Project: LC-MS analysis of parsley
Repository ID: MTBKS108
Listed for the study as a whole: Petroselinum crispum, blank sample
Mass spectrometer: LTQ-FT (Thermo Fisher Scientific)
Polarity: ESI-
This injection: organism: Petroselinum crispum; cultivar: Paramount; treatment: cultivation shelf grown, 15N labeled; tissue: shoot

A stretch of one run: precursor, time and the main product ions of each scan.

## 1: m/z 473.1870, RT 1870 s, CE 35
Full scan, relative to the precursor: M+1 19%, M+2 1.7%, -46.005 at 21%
427.3218 999

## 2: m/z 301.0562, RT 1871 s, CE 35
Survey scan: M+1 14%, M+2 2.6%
283.1642 941
257.1064 96
241.0075 27
211.0648 40
181.0157 21
168.9770 499
167.9816 999
151.0506 45
149.9326 58
124.9745 146

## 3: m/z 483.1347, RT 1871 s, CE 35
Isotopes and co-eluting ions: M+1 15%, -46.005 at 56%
439.2799 999

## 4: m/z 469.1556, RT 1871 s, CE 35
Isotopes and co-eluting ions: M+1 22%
451.3419 262
433.2785 69
425.3199 999
423.3124 198
422.2803 57
418.4051 50
381.3824 71
379.1209 68
367.2639 43
353.3641 44
337.3449 137
297.0808 73
293.2779 43
205.2417 116

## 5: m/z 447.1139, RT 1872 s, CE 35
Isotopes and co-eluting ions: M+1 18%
429.2741 259
403.3323 330
315.1079 999
297.0815 193
271.1513 523
219.0311 186
207.0834 290
179.0532 257
176.9865 354
163.0437 465
160.9403 214
153.0060 138
152.0013 509
151.0228 215

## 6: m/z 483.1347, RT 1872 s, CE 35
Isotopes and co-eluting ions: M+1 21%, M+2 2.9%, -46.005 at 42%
439.2157 999

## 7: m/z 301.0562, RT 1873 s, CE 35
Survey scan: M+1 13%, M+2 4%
283.1516 916
257.1600 76
255.0584 24
240.9752 24
211.0199 55
181.0650 29
179.0594 23
169.0323 505
167.9419 999
167.1050 120
151.0125 32
149.9698 39
125.0261 128

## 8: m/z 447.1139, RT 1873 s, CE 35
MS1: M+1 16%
429.3342 154
403.2980 205
315.1372 999
297.1738 158
271.0978 556
219.0604 108
206.9799 332
179.0357 302
177.0710 234
163.0762 538
160.9259 189
153.0228 100
151.9392 421
151.0316 235

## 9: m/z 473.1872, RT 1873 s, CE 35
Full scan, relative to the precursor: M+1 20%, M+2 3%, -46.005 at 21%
427.2001 999
309.1716 46

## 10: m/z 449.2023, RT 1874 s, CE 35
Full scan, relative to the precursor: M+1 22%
431.2219 32
405.3199 51
403.0417 999
385.1510 264
367.2046 28
345.1164 120
341.3022 146
317.1919 23
316.2138 32
272.0609 21
179.1070 27

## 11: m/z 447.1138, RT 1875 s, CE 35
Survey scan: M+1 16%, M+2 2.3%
429.2154 196
403.1892 191
315.1036 999
297.1608 227
271.0696 582
225.0731 108
219.1233 100
207.0089 272
178.9690 334
176.9820 215
163.0593 380
161.0569 174
152.0199 447
150.9592 198

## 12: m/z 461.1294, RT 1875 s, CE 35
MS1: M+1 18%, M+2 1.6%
443.1246 22
355.1308 999
345.2089 43
337.1034 633
329.2378 30
192.9975 148

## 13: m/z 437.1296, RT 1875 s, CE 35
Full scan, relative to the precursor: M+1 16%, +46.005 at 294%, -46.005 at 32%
393.1461 35
391.1818 999

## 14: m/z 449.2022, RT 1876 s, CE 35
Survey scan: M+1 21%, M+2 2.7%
431.1208 30
405.3064 45
403.0794 999
385.0898 278
367.1350 37
345.1679 88
341.2301 112
317.1446 39
309.2123 31
271.1289 23
241.1265 20
151.9426 35

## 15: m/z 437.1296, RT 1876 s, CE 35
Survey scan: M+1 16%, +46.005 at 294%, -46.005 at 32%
421.2475 375
403.1755 77
397.1215 146
393.1675 441
392.2454 355
379.3164 309
353.3016 152
335.2331 999
240.9602 647
221.1733 198
197.0745 124
195.1445 129
175.0177 126
156.9418 76

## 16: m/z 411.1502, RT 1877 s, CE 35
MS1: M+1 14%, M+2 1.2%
393.2263 682
369.1228 58
365.2533 999
364.1149 49
351.2560 467
349.3486 173
293.1790 156
279.2008 748
235.1429 607
233.0863 61
174.9520 261
160.8967 340
156.9809 222
130.9455 54

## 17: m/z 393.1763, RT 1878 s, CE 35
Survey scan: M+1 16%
375.1279 40
349.3567 26
347.2479 999
345.2076 32
333.2707 21
309.1882 43
283.2161 29
255.0614 31
195.0281 64
178.9738 61
160.9979 25

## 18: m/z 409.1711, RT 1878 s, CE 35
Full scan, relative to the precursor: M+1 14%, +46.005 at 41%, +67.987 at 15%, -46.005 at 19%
391.2820 191
373.1076 25
365.0348 75
363.2732 999
349.1390 44
309.0914 26
293.2027 28
279.0762 90
277.1314 337
257.1903 37
241.0413 196
237.1133 36
201.0661 30
161.0358 53

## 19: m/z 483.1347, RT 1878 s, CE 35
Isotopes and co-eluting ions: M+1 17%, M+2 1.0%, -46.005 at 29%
466.2320 26
465.3128 30
440.3012 999
439.2325 446
437.9291 28
339.2593 44
307.0816 29
276.1234 41
275.0051 65

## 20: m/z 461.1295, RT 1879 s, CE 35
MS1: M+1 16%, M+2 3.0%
443.2192 46
417.2909 22
355.1530 999
345.0634 116
337.1496 669
329.0801 21
229.1668 24
192.9944 159

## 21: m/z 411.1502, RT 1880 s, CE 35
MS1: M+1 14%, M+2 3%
393.2047 514
375.2837 75
365.1742 999
364.1565 85
351.1300 240
349.2304 146
293.0532 52
280.1753 47
279.1221 851
235.1258 454
232.9340 42
174.8882 215
161.0325 257
157.1397 80

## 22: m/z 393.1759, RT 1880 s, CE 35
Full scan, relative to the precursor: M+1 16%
375.1397 30
347.2383 999
309.1411 47
283.0795 23
267.1549 31
260.1217 23
195.1173 27
178.9651 44

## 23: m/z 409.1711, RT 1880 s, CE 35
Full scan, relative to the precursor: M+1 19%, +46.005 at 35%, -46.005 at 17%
391.2399 187
373.1805 29
365.1430 72
363.2862 999
349.2711 43
309.2458 96
291.1945 26
279.1791 87
277.2285 300
275.1623 101
257.1755 123
241.0226 212
237.1083 36
160.9679 50

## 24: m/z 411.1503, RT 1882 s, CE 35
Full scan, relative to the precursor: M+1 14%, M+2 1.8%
393.1125 264
375.1278 40
373.3553 42
369.2483 70
365.2798 490
364.0693 91
351.2802 267
349.1597 80
293.1343 97
279.1297 999
235.1931 232
161.0250 184
149.1280 48
124.8734 41

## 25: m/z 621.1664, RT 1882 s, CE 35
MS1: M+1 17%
603.1456 43
585.2079 21
577.2859 999
573.2899 35

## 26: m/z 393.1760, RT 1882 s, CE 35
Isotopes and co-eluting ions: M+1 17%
375.2373 32
357.2103 25
349.2646 52
347.1807 999
345.1597 25
309.1881 52
267.0655 28
195.1063 42
178.9413 39
165.1293 22

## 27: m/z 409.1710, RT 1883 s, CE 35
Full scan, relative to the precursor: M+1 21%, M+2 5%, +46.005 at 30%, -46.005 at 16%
391.2796 290
365.3797 65
363.1948 999
349.2574 45
309.0825 186
293.0981 45
291.1805 52
279.1651 121
277.2209 399
275.0286 315
257.0257 323
241.0692 170
181.0299 43
160.9760 50

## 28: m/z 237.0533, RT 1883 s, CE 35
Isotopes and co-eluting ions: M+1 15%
219.0690 568
193.0391 999
191.0416 102
175.0775 413
165.0724 73
160.9193 20
151.0698 118
149.0971 157
147.0090 184

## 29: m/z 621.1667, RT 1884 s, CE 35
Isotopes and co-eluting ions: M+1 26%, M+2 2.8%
603.3786 29
577.3083 999
573.2055 29

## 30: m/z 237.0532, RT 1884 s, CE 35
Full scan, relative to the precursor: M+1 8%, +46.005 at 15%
219.0735 530
193.0164 999
191.0520 109
175.1272 396
164.9964 74
150.9771 91
148.9881 137
147.0687 180

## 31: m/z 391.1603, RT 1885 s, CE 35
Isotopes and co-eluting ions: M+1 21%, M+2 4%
373.3660 28
345.0706 631
293.1671 145
259.1342 999
235.1000 46
233.0525 121
191.0561 29
178.9879 62
160.9825 298
148.8690 22
143.0349 25
124.9847 38
112.9903 20

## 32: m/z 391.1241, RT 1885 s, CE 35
372.9837 33
345.1732 825
293.0896 130
259.1631 999
235.0411 38
233.0330 125
178.9994 58
161.0027 287
158.8933 23
148.9414 33
142.8929 20
130.9756 28
125.0399 48
112.8711 24

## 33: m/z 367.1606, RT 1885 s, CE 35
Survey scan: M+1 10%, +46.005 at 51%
349.1711 143
337.3270 43
323.0962 138
321.2393 999
293.2215 44
279.0062 228
271.0490 33
249.2858 39
235.1726 119
221.1292 57
205.0902 108
178.9996 834
161.0517 84
118.9584 64

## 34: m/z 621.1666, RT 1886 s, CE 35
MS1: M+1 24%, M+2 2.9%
603.3782 22
577.2197 999
573.4131 36

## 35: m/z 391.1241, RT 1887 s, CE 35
345.0420 398
293.2099 161
259.0703 999
233.1519 116
191.0418 28
179.0009 34
160.9141 245
158.9326 20
149.0137 21
130.9765 25
124.9451 60

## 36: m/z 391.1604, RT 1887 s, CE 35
373.2691 33
345.1935 999
293.1306 154
259.0696 984
235.0734 32
233.0843 86
190.9347 22
178.9817 98
160.9497 289
159.0173 21
148.9859 57
142.9709 36
124.9804 50

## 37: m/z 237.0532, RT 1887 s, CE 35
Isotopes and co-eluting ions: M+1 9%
218.9992 488
193.0137 999
190.9692 106
175.0566 403
165.0643 87
151.0729 105
149.0831 140
146.9592 190

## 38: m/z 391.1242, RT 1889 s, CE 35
373.1951 35
345.1054 835
293.1797 154
259.0682 999
235.2022 30
233.1309 153
190.8905 33
178.9020 44
160.9880 267
158.9588 25
148.9696 22
130.9101 40
124.9473 43

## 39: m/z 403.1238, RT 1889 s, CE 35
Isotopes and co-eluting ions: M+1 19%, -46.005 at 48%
385.1900 492
373.2846 343
365.2231 865
359.2578 399
357.0866 829
341.1387 315
315.2383 947
287.2328 385
281.0849 321
241.0677 608
223.1186 737
195.0424 999
179.1123 466
161.1209 668

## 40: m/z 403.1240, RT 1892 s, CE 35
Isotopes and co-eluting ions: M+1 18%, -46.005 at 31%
385.1578 699
365.2766 468
359.3724 701
357.2314 999
329.1632 163
327.1709 172
315.1992 434
287.2175 290
261.0842 149
241.0289 346
222.9987 590
195.0048 931
179.0597 393
164.9935 251

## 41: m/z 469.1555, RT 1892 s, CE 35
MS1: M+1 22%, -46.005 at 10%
451.3945 223
433.2975 141
425.2007 477
423.2636 178
409.2666 97
383.2760 90
381.2602 84
379.4331 47
365.3221 50
362.9948 51
347.2184 44
337.2879 999
272.9887 63
160.9212 86

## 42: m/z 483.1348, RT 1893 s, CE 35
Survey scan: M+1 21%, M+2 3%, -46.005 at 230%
465.2273 26
439.2037 999
275.1444 50

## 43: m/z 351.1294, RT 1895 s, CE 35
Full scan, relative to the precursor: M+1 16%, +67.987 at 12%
333.2482 124
304.9597 70
291.2235 370
261.0851 93
248.9021 35
243.0564 21
231.1147 193
213.1383 34
189.0517 999
184.9836 35
171.0758 77
127.1161 59
124.9667 25

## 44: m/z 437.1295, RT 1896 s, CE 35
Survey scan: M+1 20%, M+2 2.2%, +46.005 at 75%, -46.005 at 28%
391.1720 999

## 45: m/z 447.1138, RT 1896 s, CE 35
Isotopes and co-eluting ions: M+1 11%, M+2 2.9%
429.1886 202
403.2683 364
402.2357 498
401.2715 216
315.1287 999
297.0873 207
271.1982 507
207.1339 254
179.0703 168
176.9669 266
162.9977 399
161.0211 199
152.0141 469
150.9631 254

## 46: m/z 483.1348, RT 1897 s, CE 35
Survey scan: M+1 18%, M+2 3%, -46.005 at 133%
465.1873 49
439.2755 999
437.1370 43
363.3014 21
275.1046 86

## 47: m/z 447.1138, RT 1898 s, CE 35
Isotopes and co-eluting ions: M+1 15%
429.2672 300
403.2108 303
402.2585 331
401.1805 371
315.0749 999
297.1651 252
271.1474 583
206.9930 282
179.1033 269
177.0084 299
162.9682 370
161.0778 359
152.0126 439
151.0109 179

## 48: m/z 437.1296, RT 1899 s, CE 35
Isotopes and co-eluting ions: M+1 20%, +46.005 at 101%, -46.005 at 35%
419.2800 33
393.2256 55
391.2422 999

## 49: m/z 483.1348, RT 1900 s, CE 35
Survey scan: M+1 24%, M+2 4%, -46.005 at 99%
465.1698 76
439.2785 999
437.2021 76
363.2308 65
358.3805 29
345.3179 26
339.1149 25
321.2087 28
307.3048 54
275.0616 223

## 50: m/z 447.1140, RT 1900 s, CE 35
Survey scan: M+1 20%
429.2258 158
403.2801 286
402.3290 403
401.1676 563
315.0812 999
297.1963 155
271.1076 521
207.0794 277
179.0243 223
177.0370 303
163.0007 422
161.0117 166
151.9893 564
150.9987 340

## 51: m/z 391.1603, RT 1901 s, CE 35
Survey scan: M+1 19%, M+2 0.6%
362.0747 21
348.0691 63
346.0875 999
308.3024 29
302.0606 23
260.0395 87
258.9574 37
236.2150 27
162.0505 66
161.0512 57

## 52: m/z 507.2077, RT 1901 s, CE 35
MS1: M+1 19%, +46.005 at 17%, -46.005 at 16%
489.4340 34
461.2667 999
375.1978 21

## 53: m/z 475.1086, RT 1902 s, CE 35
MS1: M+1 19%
457.2798 170
443.0803 41
437.2190 45
431.2397 999
429.4015 73
386.9674 42
369.2427 374
359.3644 53
341.1728 59
293.1362 64
249.2140 47
235.2542 89
225.0019 45
211.1274 46

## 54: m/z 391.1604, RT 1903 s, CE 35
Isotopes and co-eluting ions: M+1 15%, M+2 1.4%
363.2033 24
347.3029 999
346.3664 192
345.1626 20
309.1843 69
178.9531 38

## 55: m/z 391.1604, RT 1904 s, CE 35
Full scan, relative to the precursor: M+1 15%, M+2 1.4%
364.1833 45
362.2635 39
356.2574 24
346.2015 999
345.3169 182
308.1686 58
260.1618 21
180.1677 26
165.1676 21
162.0607 43
160.9531 75

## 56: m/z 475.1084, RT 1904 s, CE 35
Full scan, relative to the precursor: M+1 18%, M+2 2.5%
457.1490 90
431.2605 999
429.2163 84
415.2108 50
411.0475 39
407.3510 22
395.4556 28
389.3871 43
369.2247 370
359.1117 87
313.1803 20
293.1472 21
250.8986 34
243.2152 46

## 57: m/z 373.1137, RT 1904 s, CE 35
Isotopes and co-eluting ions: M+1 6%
253.1120 23
211.0785 60
193.0541 999
178.0134 123
169.1964 36

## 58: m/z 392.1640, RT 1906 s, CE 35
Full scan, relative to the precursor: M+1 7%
374.2384 34
363.2598 22
362.2797 41
347.9503 56
346.2158 999
308.2611 42
268.0034 24
259.0735 22
235.0708 31
179.9572 41
179.0535 21
161.9252 23
160.9753 80

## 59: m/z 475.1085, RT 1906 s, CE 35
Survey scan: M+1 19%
457.1649 66
433.2763 28
431.2607 999
429.3390 42
415.2879 31
413.3246 20
369.2650 219
359.2386 69
261.0558 26

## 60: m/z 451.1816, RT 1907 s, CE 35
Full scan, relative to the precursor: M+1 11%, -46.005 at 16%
433.2128 59
407.0960 36
405.0685 999
345.2057 136
335.2923 41

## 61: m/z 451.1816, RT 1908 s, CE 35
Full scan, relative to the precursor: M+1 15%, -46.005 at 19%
433.2569 78
407.1332 44
405.2129 999
363.2615 21
345.1182 173
335.3078 52
220.9330 27

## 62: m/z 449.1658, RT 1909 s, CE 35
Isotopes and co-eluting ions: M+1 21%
431.2286 535
405.2703 690
403.1745 999
385.1859 213
361.1785 66
359.1544 275
351.1668 152
329.1963 297
327.3297 89
287.1867 90
269.0892 156
241.1759 100
205.2505 140
179.0144 131

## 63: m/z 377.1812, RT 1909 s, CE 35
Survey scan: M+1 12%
359.3303 277
345.2135 29
341.3144 120
332.9541 87
331.2553 397
317.2771 39
293.1739 77
286.9422 35
215.1923 999
197.1140 222
191.0558 64
161.0148 27
153.1289 86
132.9407 37

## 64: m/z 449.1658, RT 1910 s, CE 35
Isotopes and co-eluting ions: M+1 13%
431.1548 281
405.2699 827
403.2596 999
402.3226 117
385.2881 282
359.1490 109
351.2498 101
329.1491 573
315.1485 52
301.1483 56
269.1236 150
241.1281 324
205.1145 94
179.0831 68

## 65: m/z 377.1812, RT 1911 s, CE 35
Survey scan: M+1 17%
359.2402 185
347.2603 34
341.1861 29
333.2006 52
331.3011 240
293.1685 53
215.1709 999
205.1148 21
197.0755 156
160.9350 33
153.0910 160
140.9256 23

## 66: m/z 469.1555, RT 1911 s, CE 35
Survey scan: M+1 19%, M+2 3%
451.3130 444
433.3010 79
425.2306 328
423.2683 354
409.3739 244
407.2418 144
379.2305 104
347.2507 213
337.2988 999
293.2497 354
233.0594 82
174.9841 204
161.0078 154
157.0749 69

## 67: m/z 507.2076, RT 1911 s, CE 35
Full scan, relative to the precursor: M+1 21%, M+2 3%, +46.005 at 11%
489.3558 23
461.2523 999

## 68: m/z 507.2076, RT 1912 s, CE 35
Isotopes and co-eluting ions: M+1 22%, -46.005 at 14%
461.3425 999

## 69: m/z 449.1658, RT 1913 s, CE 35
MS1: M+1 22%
431.3203 297
413.0708 71
405.1092 979
403.3384 999
385.0705 311
359.2695 135
351.2867 118
349.1596 74
329.2350 696
287.1107 71
269.0672 225
241.1599 295
205.1835 200
181.0852 97

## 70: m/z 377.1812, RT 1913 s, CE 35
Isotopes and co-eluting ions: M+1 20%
359.1994 252
341.3627 52
333.2229 110
331.3073 189
317.1740 26
293.1929 32
289.1480 68
277.3284 32
229.0893 30
215.0816 999
197.0761 180
153.1890 129
148.9675 35
140.8908 57

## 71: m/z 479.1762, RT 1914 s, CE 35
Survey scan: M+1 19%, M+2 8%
461.1942 386
435.1004 269
433.2026 104
417.2782 111
409.2378 999
408.3712 131
391.1755 75
363.2249 97
355.1678 88
349.1259 284
337.1016 484
305.1966 401
235.0387 236
193.0818 751

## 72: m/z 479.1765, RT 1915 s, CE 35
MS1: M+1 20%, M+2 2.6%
461.1933 439
435.3439 203
434.7143 77
433.2890 99
409.2238 988
408.1808 131
391.2877 132
363.2075 150
355.2920 86
349.1710 307
337.1841 413
305.2231 323
235.0755 227
193.0638 999

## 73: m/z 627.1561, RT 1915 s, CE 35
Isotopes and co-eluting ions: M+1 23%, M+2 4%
609.2317 67
583.3697 57
537.2422 53
519.2581 93
517.1589 59
507.2134 999
489.2507 185
449.2394 74
447.1685 148
429.2474 39
417.1901 357
397.2209 60
387.0831 819
277.0347 61

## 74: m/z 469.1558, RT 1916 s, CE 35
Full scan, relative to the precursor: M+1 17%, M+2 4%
451.1891 503
433.4179 42
425.1014 261
423.3091 211
409.3081 235
389.3806 41
381.2971 47
349.3103 46
347.1385 147
337.2001 999
319.1627 38
293.2411 199
271.1496 87
161.1966 42

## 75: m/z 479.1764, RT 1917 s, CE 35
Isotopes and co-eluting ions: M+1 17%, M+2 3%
461.2865 377
435.2789 203
433.3075 62
409.2563 521
408.4583 123
391.2650 95
363.2651 135
355.1630 85
349.0789 127
337.1790 605
305.2380 304
235.1039 346
193.0461 999
175.0230 98

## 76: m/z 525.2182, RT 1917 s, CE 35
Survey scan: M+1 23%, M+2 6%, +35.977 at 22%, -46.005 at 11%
507.2495 999
489.3153 85
483.2122 72
481.3876 137
479.3713 907
465.0742 119
439.3222 103
435.4019 73
349.2046 226
335.2449 138
307.2701 340
275.3044 122
257.0510 97
156.9687 73

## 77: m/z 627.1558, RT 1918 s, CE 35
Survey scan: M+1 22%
609.3481 99
583.2918 46
582.3923 79
537.2062 55
519.1913 56
507.2382 999
489.1881 169
471.1960 36
449.2330 60
447.1481 76
429.0309 36
417.1463 417
387.1848 906
277.0835 36

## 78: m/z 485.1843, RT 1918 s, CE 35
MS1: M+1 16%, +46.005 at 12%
423.1657 999
405.1292 59

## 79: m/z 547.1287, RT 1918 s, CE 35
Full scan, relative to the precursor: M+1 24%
503.2054 999
501.3010 23
461.1144 20
385.3494 23

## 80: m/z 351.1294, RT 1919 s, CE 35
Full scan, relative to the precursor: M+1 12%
333.2314 280
309.1722 34
307.2449 36
305.1237 75
291.2453 76
288.9538 269
248.9930 433
231.1565 185
213.0259 39
207.1838 58
189.1209 999
142.8945 173
127.1531 48
125.0118 409

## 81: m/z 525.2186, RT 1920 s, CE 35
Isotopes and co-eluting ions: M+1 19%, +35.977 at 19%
507.2523 999
489.3254 114
479.3160 783
478.5842 232
465.3604 177
409.1477 117
403.2156 115
363.2692 292
349.1843 418
341.2278 120
335.0651 152
306.9960 664
275.1627 470
185.2086 138

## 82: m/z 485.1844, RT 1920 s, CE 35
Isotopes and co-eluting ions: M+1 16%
423.2202 999
422.1999 58
405.1663 56

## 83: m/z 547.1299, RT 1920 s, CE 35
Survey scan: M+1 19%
503.1945 999

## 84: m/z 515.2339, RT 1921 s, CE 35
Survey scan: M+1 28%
506.2274 170
497.2624 205
479.2631 999
477.4639 66
471.1801 334
469.4146 900
447.5018 75
383.2061 124
381.2836 58
377.2737 129
341.1116 58
331.2843 206
301.1057 61
227.0362 60

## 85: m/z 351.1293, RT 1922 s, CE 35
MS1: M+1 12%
333.1349 659
309.2587 45
306.9606 125
305.1025 143
291.1059 62
289.0691 634
248.9818 775
231.1630 157
207.1695 139
189.1331 999
146.9650 63
142.8425 374
127.0922 42
125.0181 951

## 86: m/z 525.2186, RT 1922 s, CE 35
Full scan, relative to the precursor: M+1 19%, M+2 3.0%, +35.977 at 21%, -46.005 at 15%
507.3428 575
489.2100 171
481.2987 143
479.3088 999
465.3549 65
409.2725 53
405.3164 52
377.2682 57
365.3984 39
363.2603 83
349.2987 67
335.2478 81
307.1815 287
275.1818 141

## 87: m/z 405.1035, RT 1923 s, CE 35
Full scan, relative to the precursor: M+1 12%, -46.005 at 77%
386.9407 146
363.1852 105
361.1961 244
345.1544 634
307.0080 40
305.1006 27
298.9199 29
293.1106 46
288.1489 42
271.1733 52
241.0459 999
225.1341 37
162.9778 28
161.0168 80

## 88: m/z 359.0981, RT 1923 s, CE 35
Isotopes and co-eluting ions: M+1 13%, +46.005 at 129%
196.9850 999
181.9591 32

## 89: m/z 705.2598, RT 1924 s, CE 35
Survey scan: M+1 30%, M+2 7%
686.7258 45
661.5114 29
651.4058 39
571.4547 22
569.1288 21
359.1938 999
315.1833 27
197.0606 66

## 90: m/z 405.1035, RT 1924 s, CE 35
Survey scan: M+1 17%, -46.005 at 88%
387.3768 111
363.1601 116
359.1087 30
345.2012 839
307.1939 21
289.1165 27
287.1986 25
243.0514 24
240.9559 999
225.2007 35
193.0732 33
163.1418 39
160.9187 32

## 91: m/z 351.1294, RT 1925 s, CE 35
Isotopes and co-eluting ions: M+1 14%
333.2419 999
309.1464 49
307.0350 125
305.2013 102
289.0078 543
273.0926 56
259.0889 117
249.0719 837
231.0956 110
206.9750 188
189.1434 453
143.0364 313
124.9401 675
100.9381 51
